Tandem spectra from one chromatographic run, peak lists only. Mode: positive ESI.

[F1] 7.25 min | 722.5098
mzs: [91.052, 109.096, 111.078, 126.134, 155.133, 183.137, 185.074, 213.098, 244.260, 283.151, 295.148, 337.105, 365.132, 378.227, 381.107, 399.244, 417.239, 426.710, 521.364, 531.367, 691.482, 718.560, 719.462, 719.546, 719.586, 720.474, 720.559, 722.508]
intensities: [23, 23, 26, 22, 25, 26, 25, 23, 24, 24, 23, 46, 31, 24, 60, 24, 24, 28, 24, 36, 34, 62, 52, 69, 41, 30, 30, 1000]

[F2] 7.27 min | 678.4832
mzs: [105.068, 118.100, 123.082, 171.100, 186.071, 228.102, 249.072, 275.162, 309.252, 337.102, 338.109, 339.112, 349.223, 357.264, 358.046, 365.134, 366.138, 367.142, 374.228, 435.315, 435.358, 461.282, 500.392, 658.444, 663.504, 674.526, 675.535, 678.484]
intensities: [23, 23, 28, 30, 27, 25, 24, 27, 23, 515, 116, 36, 24, 23, 23, 875, 220, 42, 26, 23, 27, 32, 33, 24, 24, 53, 67, 1000]

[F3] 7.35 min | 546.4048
mzs: [117.102, 133.103, 159.075, 178.114, 179.086, 186.139, 191.182, 195.067, 253.218, 275.156, 282.071, 307.217, 327.197, 336.234, 337.105, 354.212, 358.257, 367.227, 368.718, 434.263, 479.334, 508.372, 512.352, 526.366, 527.995, 544.382, 544.446, 546.407]
intensities: [109, 109, 126, 115, 121, 115, 161, 121, 115, 121, 126, 115, 115, 126, 259, 132, 115, 115, 144, 115, 132, 126, 149, 115, 138, 224, 115, 1000]

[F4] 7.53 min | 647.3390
mzs: [121.057, 141.065, 142.935, 149.060, 151.147, 177.046, 221.098, 221.120, 239.082, 265.105, 277.224, 305.130, 324.236, 337.105, 338.102, 421.301, 437.210, 441.335, 457.333, 477.360, 527.391, 528.398, 559.278, 567.380, 567.437, 645.391, 645.466, 647.338]
intensities: [33, 32, 55, 33, 31, 43, 33, 39, 47, 55, 53, 34, 32, 452, 38, 34, 36, 51, 37, 34, 183, 50, 34, 34, 32, 32, 36, 1000]

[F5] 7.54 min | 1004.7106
mzs: [105.072, 121.102, 133.083, 171.100, 191.089, 195.117, 200.150, 205.100, 267.919, 309.277, 310.278, 343.171, 365.129, 399.205, 421.352, 465.289, 529.321, 559.386, 630.385, 696.344, 857.610, 932.407, 1001.652, 1002.581, 1002.642, 1002.694, 1002.777, 1004.708]
intensities: [89, 93, 85, 89, 85, 89, 97, 85, 89, 1000, 97, 112, 101, 93, 97, 116, 85, 93, 105, 97, 101, 89, 159, 120, 93, 136, 109, 768]

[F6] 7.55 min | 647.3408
mzs: [102.064, 126.941, 142.939, 195.103, 229.130, 239.086, 243.152, 261.112, 265.103, 282.095, 287.133, 295.225, 313.181, 337.104, 338.106, 348.258, 364.265, 391.268, 427.357, 443.351, 453.408, 467.322, 527.391, 528.398, 567.380, 644.402, 645.448, 647.340]
intensities: [26, 31, 37, 29, 26, 48, 25, 25, 43, 25, 35, 50, 25, 460, 26, 28, 26, 31, 29, 25, 30, 30, 180, 41, 33, 42, 28, 1000]

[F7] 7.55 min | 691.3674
mzs: [123.082, 125.095, 133.089, 139.110, 142.936, 159.113, 161.093, 177.089, 179.100, 195.055, 211.068, 213.104, 231.088, 237.064, 294.224, 301.022, 307.230, 309.121, 365.129, 438.217, 440.300, 490.054, 571.417, 572.423, 636.449, 687.494, 689.456, 691.365]
intensities: [50, 43, 48, 46, 60, 43, 48, 44, 39, 41, 44, 50, 39, 71, 50, 41, 41, 57, 99, 41, 41, 48, 219, 87, 44, 43, 110, 1000]

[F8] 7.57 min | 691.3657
mzs: [100.071, 105.066, 123.116, 139.159, 155.138, 173.102, 175.125, 195.058, 199.086, 199.117, 203.183, 227.129, 239.086, 285.182, 313.279, 365.136, 377.192, 464.238, 548.353, 571.413, 572.419, 573.427, 611.400, 612.462, 657.465, 689.492, 689.666, 691.368]
intensities: [24, 25, 29, 26, 29, 25, 25, 28, 25, 25, 24, 53, 76, 25, 30, 91, 26, 25, 25, 380, 91, 42, 37, 31, 33, 81, 25, 1000]

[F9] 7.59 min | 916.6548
mzs: [133.085, 229.926, 238.950, 247.935, 250.910, 256.966, 282.275, 309.276, 310.281, 321.927, 341.934, 362.923, 420.351, 431.941, 433.942, 438.358, 473.952, 525.936, 545.959, 565.962, 655.982, 657.982, 677.974, 789.988, 899.632, 899.705, 912.575, 916.656]
intensities: [58, 76, 52, 144, 58, 87, 58, 480, 64, 141, 70, 59, 96, 56, 86, 104, 67, 58, 67, 133, 73, 56, 265, 228, 74, 53, 49, 1000]

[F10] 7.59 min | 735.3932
mzs: [95.091, 142.937, 184.147, 211.103, 229.160, 230.991, 265.098, 337.105, 366.132, 383.213, 387.286, 427.220, 527.410, 615.442, 616.443, 620.470, 633.460, 634.458, 635.458, 636.456, 655.488, 695.552, 701.468, 732.476, 733.447, 733.486, 733.533, 735.392]
intensities: [45, 115, 45, 47, 58, 51, 45, 63, 47, 68, 52, 45, 51, 330, 110, 45, 49, 73, 112, 45, 51, 51, 49, 58, 66, 91, 56, 1000]

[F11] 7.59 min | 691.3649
mzs: [126.103, 145.103, 171.079, 221.080, 223.109, 239.097, 245.072, 265.100, 283.111, 309.130, 331.190, 337.098, 338.103, 362.244, 366.138, 375.277, 381.133, 407.811, 425.754, 532.481, 571.420, 572.416, 637.430, 681.466, 687.531, 688.555, 689.495, 691.366]
intensities: [57, 55, 55, 57, 74, 60, 55, 133, 55, 57, 60, 90, 55, 64, 71, 90, 55, 60, 57, 57, 345, 117, 69, 90, 57, 67, 79, 1000]

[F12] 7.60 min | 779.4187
mzs: [109.100, 149.059, 153.050, 155.096, 177.094, 184.107, 230.088, 230.158, 239.085, 249.125, 283.119, 293.215, 297.990, 328.179, 351.202, 433.220, 435.297, 477.286, 602.394, 615.434, 659.466, 660.483, 677.492, 678.481, 679.492, 700.473, 777.522, 779.417]
intensities: [49, 51, 45, 60, 49, 45, 45, 49, 47, 51, 56, 58, 60, 49, 56, 49, 80, 53, 49, 51, 220, 150, 62, 93, 66, 56, 60, 1000]

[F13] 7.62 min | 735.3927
mzs: [95.091, 107.081, 108.087, 119.081, 173.098, 213.115, 225.121, 239.083, 243.887, 259.127, 313.279, 327.214, 337.097, 365.133, 459.213, 469.185, 483.314, 497.231, 615.444, 616.448, 619.411, 634.457, 698.465, 698.596, 721.511, 732.487, 733.446, 735.392]
intensities: [81, 84, 102, 105, 84, 84, 77, 158, 81, 81, 81, 147, 137, 168, 84, 81, 81, 81, 193, 116, 84, 130, 84, 91, 105, 95, 154, 1000]

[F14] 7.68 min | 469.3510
mzs: [105.034, 109.061, 109.103, 119.083, 129.092, 137.133, 139.073, 153.090, 157.086, 171.123, 175.093, 177.109, 213.110, 214.116, 231.142, 239.145, 239.232, 267.132, 337.263, 357.244, 449.381, 450.388, 451.355, 452.359, 453.340, 467.275, 467.325, 469.351]
intensities: [30, 28, 28, 27, 33, 27, 32, 27, 66, 27, 45, 43, 80, 41, 33, 45, 45, 27, 27, 32, 82, 48, 39, 28, 42, 32, 43, 1000]

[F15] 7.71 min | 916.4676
mzs: [105.033, 111.043, 177.090, 178.090, 201.112, 229.920, 238.950, 247.930, 248.920, 249.920, 256.966, 299.921, 319.936, 321.939, 339.933, 341.942, 377.197, 433.941, 453.951, 545.956, 563.978, 565.959, 577.304, 657.973, 677.975, 789.992, 808.005, 916.465]
intensities: [394, 161, 741, 306, 161, 161, 166, 295, 192, 166, 218, 166, 161, 238, 233, 285, 466, 212, 212, 446, 238, 430, 275, 202, 917, 1000, 176, 948]

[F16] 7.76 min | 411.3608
mzs: [93.068, 105.070, 107.083, 109.099, 121.064, 133.098, 135.113, 139.072, 141.124, 145.067, 145.103, 154.076, 159.115, 177.094, 187.148, 191.108, 194.049, 195.095, 195.121, 234.221, 235.247, 267.200, 274.029, 311.298, 361.266, 379.274, 396.415, 411.361]
intensities: [23, 32, 24, 18, 18, 18, 19, 21, 18, 28, 32, 19, 21, 47, 19, 20, 20, 20, 25, 19, 19, 19, 33, 19, 19, 24, 89, 1000]

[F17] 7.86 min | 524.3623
mzs: [104.056, 169.116, 175.105, 187.149, 194.120, 209.129, 212.138, 222.154, 227.132, 245.140, 273.154, 290.156, 296.263, 325.953, 327.082, 329.304, 480.413, 507.371, 507.418, 509.392, 518.364, 521.149, 521.209, 521.344, 521.379, 522.227, 522.369, 524.363]
intensities: [110, 96, 167, 129, 124, 139, 105, 105, 177, 100, 100, 115, 110, 96, 100, 96, 177, 115, 196, 196, 110, 124, 268, 153, 153, 129, 258, 1000]

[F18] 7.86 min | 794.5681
mzs: [107.084, 109.094, 121.061, 137.096, 170.100, 173.092, 177.094, 214.097, 227.125, 263.176, 267.164, 283.154, 349.201, 365.136, 373.279, 383.115, 441.331, 479.314, 485.251, 500.794, 588.399, 669.495, 779.527, 790.613, 791.506, 791.615, 792.541, 794.570]
intensities: [82, 67, 82, 67, 76, 70, 67, 67, 70, 91, 70, 76, 67, 107, 70, 67, 73, 70, 76, 76, 79, 73, 119, 168, 88, 235, 95, 1000]

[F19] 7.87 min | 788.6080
mzs: [89.057, 99.043, 133.084, 153.094, 171.104, 177.109, 184.070, 265.168, 305.241, 329.867, 338.122, 351.232, 365.136, 368.192, 375.202, 378.351, 449.319, 451.328, 475.357, 486.232, 692.582, 753.492, 771.580, 772.582, 773.601, 785.584, 786.491, 788.609]
intensities: [17, 17, 20, 17, 17, 18, 47, 30, 18, 17, 23, 17, 37, 22, 20, 29, 36, 18, 31, 19, 17, 24, 117, 45, 23, 26, 22, 1000]

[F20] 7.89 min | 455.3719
mzs: [97.097, 117.089, 119.088, 121.068, 125.096, 141.110, 143.103, 151.093, 157.155, 159.114, 175.014, 197.121, 200.131, 201.054, 215.123, 217.192, 233.141, 239.235, 313.267, 333.248, 359.055, 361.329, 370.121, 413.180, 436.333, 439.353, 453.334, 455.371]
intensities: [43, 37, 34, 37, 83, 44, 53, 75, 37, 43, 37, 36, 34, 37, 34, 39, 37, 97, 63, 36, 43, 196, 39, 37, 39, 56, 48, 1000]

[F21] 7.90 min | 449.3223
mzs: [105.070, 107.089, 139.074, 140.070, 141.067, 141.136, 163.077, 167.067, 173.150, 189.069, 193.122, 239.152, 260.239, 263.254, 293.164, 317.332, 367.318, 384.318, 387.341, 428.359, 429.378, 430.336, 433.356, 443.271, 447.334, 449.322]
intensities: [64, 67, 74, 74, 67, 64, 64, 64, 81, 88, 71, 91, 77, 51, 81, 64, 77, 67, 77, 51, 47, 64, 77, 91, 77, 1000]

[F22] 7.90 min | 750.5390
mzs: [100.049, 115.109, 121.105, 125.100, 139.046, 141.092, 165.084, 174.059, 201.128, 214.155, 235.177, 267.119, 269.715, 301.722, 337.099, 338.107, 339.113, 350.171, 365.132, 366.133, 443.330, 497.333, 563.267, 688.403, 747.462, 747.581, 748.661, 750.537]
intensities: [117, 117, 147, 137, 122, 157, 122, 117, 132, 122, 122, 112, 132, 132, 406, 233, 223, 117, 137, 213, 122, 147, 117, 117, 244, 173, 137, 1000]

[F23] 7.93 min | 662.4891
mzs: [135.117, 135.916, 145.117, 147.117, 174.991, 289.237, 321.239, 335.178, 337.094, 338.103, 345.219, 349.349, 355.125, 366.264, 376.231, 398.208, 427.688, 431.355, 528.433, 623.470, 641.502, 649.506, 658.552, 659.452, 659.536, 660.434, 660.508, 662.485]
intensities: [37, 34, 66, 35, 34, 35, 34, 37, 34, 42, 34, 34, 35, 40, 35, 34, 35, 34, 37, 44, 54, 35, 44, 35, 41, 37, 58, 1000]

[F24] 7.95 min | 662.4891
mzs: [91.053, 97.102, 117.063, 122.107, 123.113, 125.100, 146.106, 157.085, 163.118, 186.119, 221.083, 222.116, 227.131, 303.181, 305.226, 333.296, 337.111, 365.134, 454.297, 509.197, 577.291, 598.263, 605.374, 605.491, 607.342, 646.617, 659.427, 662.487]
intensities: [180, 246, 189, 197, 180, 180, 189, 197, 180, 205, 205, 246, 213, 189, 197, 205, 287, 312, 197, 213, 197, 197, 197, 279, 197, 197, 230, 1000]

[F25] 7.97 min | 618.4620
mzs: [107.081, 109.067, 139.039, 140.110, 161.128, 213.109, 221.074, 221.139, 227.127, 227.199, 251.188, 255.142, 273.216, 289.177, 300.184, 303.119, 307.145, 313.254, 327.186, 345.185, 345.975, 360.352, 363.256, 399.276, 599.474, 601.453, 616.502, 618.465]
intensities: [63, 58, 61, 68, 66, 61, 66, 66, 63, 55, 55, 58, 58, 66, 58, 63, 55, 66, 58, 55, 55, 55, 68, 61, 126, 55, 66, 1000]

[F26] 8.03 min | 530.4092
mzs: [119.088, 134.086, 190.112, 201.009, 227.128, 228.142, 231.118, 237.181, 245.135, 253.143, 259.163, 261.132, 265.163, 282.248, 327.288, 329.300, 435.325, 449.172, 449.376, 457.379, 475.377, 497.379, 509.386, 510.456, 527.378, 527.452, 528.421, 530.407]
intensities: [99, 125, 104, 99, 292, 120, 99, 146, 297, 120, 109, 115, 99, 104, 260, 120, 109, 109, 104, 120, 182, 255, 161, 120, 187, 146, 156, 1000]

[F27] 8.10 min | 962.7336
mzs: [105.072, 123.118, 130.074, 147.117, 171.097, 173.129, 199.145, 231.195, 294.224, 309.273, 337.110, 360.209, 365.127, 365.157, 395.139, 416.347, 419.334, 459.316, 471.361, 523.327, 569.368, 573.317, 709.771, 909.624, 946.691, 946.736, 959.622, 962.731]
intensities: [74, 84, 74, 77, 74, 81, 95, 81, 84, 74, 95, 77, 144, 77, 77, 88, 95, 189, 123, 77, 91, 81, 88, 81, 77, 88, 102, 1000]

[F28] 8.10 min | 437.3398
mzs: [105.069, 109.095, 129.071, 131.082, 133.096, 137.097, 163.102, 171.102, 173.129, 181.106, 186.136, 189.129, 195.122, 199.151, 219.142, 228.147, 231.138, 241.154, 253.190, 261.157, 311.224, 322.220, 337.095, 348.246, 419.374, 420.405, 435.329, 437.339]
intensities: [72, 50, 40, 40, 41, 45, 43, 40, 58, 41, 50, 43, 104, 74, 41, 43, 76, 45, 43, 47, 45, 43, 45, 41, 59, 50, 47, 1000]

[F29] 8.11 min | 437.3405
mzs: [107.087, 133.059, 142.080, 143.084, 149.093, 159.116, 173.130, 181.098, 187.148, 212.156, 213.124, 215.142, 239.142, 251.049, 253.155, 277.192, 279.177, 297.256, 353.183, 384.170, 391.334, 403.838, 419.368, 421.360, 422.401, 435.233, 435.304, 437.340]
intensities: [31, 32, 41, 37, 35, 53, 56, 56, 36, 33, 45, 40, 45, 33, 43, 51, 36, 35, 32, 33, 47, 35, 60, 44, 33, 43, 36, 1000]

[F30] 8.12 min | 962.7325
mzs: [115.107, 131.048, 173.152, 174.153, 175.139, 181.082, 198.142, 199.069, 211.028, 263.129, 291.217, 293.242, 305.217, 312.228, 313.274, 394.934, 429.343, 487.039, 527.360, 531.364, 579.405, 617.329, 673.503, 862.633, 867.554, 960.641, 961.065, 962.731]
intensities: [73, 84, 142, 73, 84, 80, 84, 88, 88, 92, 77, 84, 84, 92, 73, 107, 73, 80, 77, 80, 84, 115, 84, 100, 107, 172, 77, 1000]

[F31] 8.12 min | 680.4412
mzs: [125.094, 135.082, 153.087, 171.100, 197.078, 211.088, 283.260, 293.203, 307.179, 337.101, 338.104, 339.112, 341.203, 365.134, 366.139, 379.257, 383.146, 402.227, 404.233, 411.231, 423.190, 445.333, 467.366, 603.449, 662.578, 677.422, 678.467, 680.439]
intensities: [98, 47, 56, 47, 54, 47, 74, 72, 47, 550, 132, 47, 56, 1000, 233, 51, 47, 63, 47, 54, 47, 49, 49, 51, 51, 90, 51, 797]

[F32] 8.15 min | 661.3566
mzs: [133.093, 147.118, 151.135, 165.068, 195.050, 219.080, 227.199, 229.142, 231.200, 239.082, 265.102, 269.171, 293.208, 307.311, 313.274, 314.284, 467.379, 468.371, 507.404, 508.400, 541.406, 542.398, 582.482, 607.484, 645.456, 659.405, 659.451, 661.356]
intensities: [66, 71, 66, 61, 109, 61, 175, 91, 66, 86, 96, 66, 66, 69, 135, 84, 244, 66, 221, 76, 112, 66, 81, 165, 63, 79, 91, 1000]

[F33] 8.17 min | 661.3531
mzs: [100.089, 135.045, 142.940, 239.084, 245.132, 265.102, 266.125, 309.281, 313.268, 333.295, 337.100, 346.412, 351.757, 365.139, 467.373, 468.370, 469.377, 516.392, 541.404, 542.421, 557.414, 581.394, 608.488, 621.927, 623.430, 658.220, 659.445, 661.356]
intensities: [32, 35, 50, 32, 45, 46, 35, 61, 55, 37, 52, 32, 32, 40, 38, 37, 32, 36, 200, 37, 45, 41, 49, 36, 38, 33, 42, 1000]

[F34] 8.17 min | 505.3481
mzs: [95.085, 109.065, 109.100, 123.040, 167.104, 193.117, 193.153, 199.130, 236.105, 249.106, 264.241, 268.228, 289.188, 305.133, 309.279, 313.267, 325.103, 333.328, 343.735, 385.348, 387.255, 446.231, 467.357, 471.432, 483.373, 485.362, 491.331, 505.349]
intensities: [39, 45, 45, 39, 55, 41, 47, 37, 39, 51, 39, 47, 39, 49, 49, 37, 49, 39, 43, 45, 55, 47, 45, 39, 41, 45, 45, 1000]

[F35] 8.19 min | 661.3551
mzs: [138.138, 142.944, 157.123, 195.052, 239.086, 243.117, 265.104, 313.271, 337.110, 359.172, 368.256, 421.382, 439.378, 440.392, 449.317, 467.368, 468.382, 481.360, 507.393, 532.367, 541.407, 542.408, 557.408, 581.448, 589.483, 605.467, 607.458, 661.357]
intensities: [29, 38, 28, 59, 57, 38, 39, 52, 33, 30, 35, 37, 32, 30, 41, 53, 56, 29, 41, 29, 158, 85, 45, 35, 38, 44, 38, 1000]

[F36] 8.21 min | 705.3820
mzs: [131.007, 142.935, 201.161, 227.133, 239.087, 243.118, 283.110, 311.280, 317.240, 331.175, 361.217, 365.134, 366.136, 497.380, 523.382, 541.406, 585.433, 586.437, 587.442, 601.442, 603.440, 604.447, 605.450, 625.442, 703.458, 703.477, 703.497, 705.382]
intensities: [22, 30, 25, 26, 54, 27, 31, 23, 23, 25, 22, 511, 101, 28, 22, 27, 236, 140, 51, 23, 54, 34, 25, 26, 32, 34, 51, 1000]

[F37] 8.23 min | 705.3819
mzs: [105.036, 147.078, 163.072, 227.123, 239.083, 283.110, 288.158, 309.131, 313.268, 331.211, 361.283, 365.136, 366.143, 405.286, 417.768, 453.254, 585.432, 586.434, 601.427, 603.438, 604.452, 605.446, 625.428, 632.083, 703.451, 703.496, 703.618, 705.384]
intensities: [19, 19, 23, 27, 37, 25, 30, 27, 31, 19, 21, 375, 77, 30, 19, 36, 232, 79, 32, 19, 50, 55, 28, 20, 20, 33, 35, 1000]

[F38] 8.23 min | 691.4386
mzs: [97.101, 109.100, 125.096, 149.091, 153.090, 171.100, 209.075, 227.127, 228.130, 261.151, 314.223, 365.127, 396.204, 397.217, 414.210, 415.231, 416.230, 435.199, 483.368, 484.374, 652.451, 653.460, 654.454, 671.462, 672.482, 689.436, 689.499, 691.439]
intensities: [42, 25, 58, 26, 25, 47, 70, 120, 27, 26, 28, 109, 47, 60, 31, 81, 32, 43, 84, 43, 26, 60, 31, 31, 27, 66, 44, 1000]

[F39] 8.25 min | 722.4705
mzs: [105.064, 109.096, 125.093, 145.093, 171.110, 227.126, 237.166, 267.156, 283.256, 284.265, 285.222, 337.101, 451.230, 469.242, 470.247, 537.372, 625.482, 626.495, 642.512, 643.512, 644.537, 647.473, 701.463, 703.467, 707.479, 719.492, 720.503, 720.621]
intensities: [114, 110, 169, 105, 114, 198, 118, 131, 198, 139, 127, 131, 127, 312, 114, 160, 143, 131, 1000, 591, 190, 414, 177, 139, 131, 249, 232, 169]

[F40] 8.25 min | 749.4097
mzs: [173.154, 195.056, 214.154, 231.198, 237.077, 239.082, 265.133, 272.193, 283.115, 298.740, 365.132, 405.319, 483.382, 585.429, 629.451, 630.472, 631.469, 647.478, 648.475, 649.465, 650.475, 733.601, 743.062, 745.541, 746.531, 747.455, 747.569, 749.406]
intensities: [53, 42, 54, 103, 44, 59, 36, 53, 42, 47, 98, 56, 35, 76, 293, 131, 86, 51, 157, 51, 39, 47, 47, 41, 42, 83, 45, 1000]

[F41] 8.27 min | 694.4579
mzs: [95.083, 99.041, 125.095, 154.090, 186.122, 195.069, 208.115, 211.096, 249.106, 313.247, 335.178, 352.209, 379.246, 381.103, 397.212, 401.233, 403.261, 416.241, 450.352, 509.376, 656.475, 657.470, 659.475, 679.491, 691.451, 691.488, 692.498, 694.458]
intensities: [87, 45, 96, 51, 55, 55, 51, 71, 47, 63, 47, 47, 57, 89, 57, 75, 51, 73, 47, 71, 55, 49, 47, 67, 57, 73, 65, 1000]

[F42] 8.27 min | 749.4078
mzs: [115.107, 147.076, 160.148, 173.152, 175.110, 199.086, 216.106, 231.192, 233.173, 272.202, 309.277, 327.758, 337.106, 357.296, 449.319, 457.370, 501.341, 629.458, 630.460, 647.457, 649.485, 650.475, 670.515, 717.551, 746.535, 746.654, 747.465, 749.411]
intensities: [74, 49, 49, 151, 51, 51, 53, 79, 53, 51, 78, 51, 51, 55, 55, 51, 72, 340, 76, 62, 147, 87, 57, 51, 57, 51, 130, 1000]

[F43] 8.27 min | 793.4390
mzs: [142.937, 147.105, 159.080, 197.091, 215.155, 240.139, 252.156, 302.036, 319.208, 365.130, 407.377, 414.329, 427.388, 449.321, 493.311, 673.478, 674.484, 691.487, 692.493, 693.507, 694.506, 713.527, 731.427, 790.517, 791.512, 791.565, 791.660, 793.435]
intensities: [53, 35, 38, 37, 40, 47, 40, 37, 46, 58, 44, 38, 35, 56, 37, 314, 125, 43, 46, 82, 41, 41, 40, 67, 53, 58, 67, 1000]

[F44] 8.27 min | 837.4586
mzs: [98.984, 109.100, 135.117, 225.133, 226.990, 239.188, 255.193, 263.150, 265.134, 280.254, 293.205, 301.225, 309.283, 316.295, 327.200, 351.206, 365.134, 527.319, 717.511, 718.510, 719.526, 736.526, 737.528, 738.536, 749.347, 835.583, 835.666, 837.460]
intensities: [62, 59, 59, 64, 59, 62, 59, 59, 64, 67, 59, 62, 90, 56, 82, 64, 92, 90, 438, 197, 133, 167, 151, 79, 59, 67, 87, 1000]

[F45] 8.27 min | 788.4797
mzs: [143.103, 151.108, 157.106, 173.150, 183.121, 184.123, 190.168, 301.215, 333.295, 365.134, 366.132, 393.185, 418.267, 441.339, 446.332, 447.314, 450.238, 461.342, 581.129, 631.093, 673.480, 687.549, 691.498, 691.823, 692.496, 693.499, 769.500, 786.608]
intensities: [54, 63, 66, 56, 54, 56, 56, 61, 56, 117, 78, 56, 56, 88, 58, 119, 68, 85, 56, 61, 165, 61, 1000, 66, 453, 229, 61, 117]

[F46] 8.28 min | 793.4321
mzs: [120.083, 133.083, 177.112, 177.168, 221.083, 239.080, 321.158, 365.132, 366.139, 399.193, 447.321, 449.324, 471.337, 537.393, 673.490, 674.482, 675.508, 691.499, 691.562, 692.497, 693.503, 694.505, 724.545, 789.547, 790.680, 791.519, 791.676, 793.434]
intensities: [40, 44, 49, 47, 40, 54, 40, 218, 94, 42, 57, 59, 44, 40, 223, 126, 42, 104, 42, 64, 79, 60, 42, 52, 70, 60, 59, 1000]

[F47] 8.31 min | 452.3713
mzs: [105.076, 108.042, 110.095, 121.026, 122.068, 135.115, 156.110, 159.125, 161.128, 172.212, 175.018, 175.112, 262.248, 285.259, 340.327, 369.796, 401.265, 405.352, 406.357, 408.297, 415.355, 434.359, 435.364, 437.335, 437.372, 449.321, 450.316, 452.375]
intensities: [66, 76, 107, 90, 90, 76, 80, 80, 80, 73, 76, 80, 86, 69, 80, 69, 69, 93, 128, 73, 180, 1000, 377, 69, 93, 114, 221, 478]

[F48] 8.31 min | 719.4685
mzs: [99.075, 105.036, 109.096, 113.137, 123.045, 143.091, 149.133, 177.087, 205.106, 229.127, 266.262, 270.211, 277.207, 284.268, 301.298, 329.239, 345.233, 374.202, 510.381, 579.434, 625.473, 642.502, 680.491, 707.569, 716.512, 717.465, 717.504, 719.467]
intensities: [84, 99, 88, 88, 88, 92, 92, 95, 92, 99, 99, 118, 88, 88, 92, 84, 99, 88, 122, 88, 126, 103, 88, 88, 103, 198, 336, 1000]

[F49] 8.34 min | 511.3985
mzs: [112.088, 115.110, 155.103, 157.130, 172.102, 173.154, 174.153, 185.012, 189.112, 209.117, 211.132, 214.158, 225.121, 227.129, 233.179, 235.171, 265.241, 267.269, 291.230, 311.301, 377.215, 396.243, 468.802, 491.247, 495.384, 497.378, 508.372, 511.397]
intensities: [53, 58, 56, 53, 56, 76, 49, 47, 143, 45, 65, 58, 62, 87, 56, 49, 45, 56, 47, 45, 51, 47, 56, 47, 45, 58, 45, 1000]

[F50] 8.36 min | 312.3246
mzs: [105.032, 123.115, 149.060, 151.113, 159.153, 173.116, 211.164, 259.198, 312.325]
intensities: [103, 47, 193, 56, 43, 43, 47, 56, 1000]

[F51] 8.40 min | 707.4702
mzs: [95.091, 117.068, 138.098, 145.098, 149.094, 157.098, 163.074, 214.156, 227.128, 233.075, 243.099, 277.168, 295.227, 343.186, 365.134, 366.139, 367.146, 375.219, 383.146, 398.357, 479.295, 483.382, 521.428, 704.467, 704.647, 705.461, 705.740, 707.476]
intensities: [49, 72, 42, 47, 55, 43, 42, 42, 77, 47, 45, 42, 43, 45, 1000, 224, 74, 53, 43, 43, 47, 42, 42, 57, 66, 100, 43, 208]

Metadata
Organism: Homo sapiens
Mass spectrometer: maXis
Material: skin swab
Dataset: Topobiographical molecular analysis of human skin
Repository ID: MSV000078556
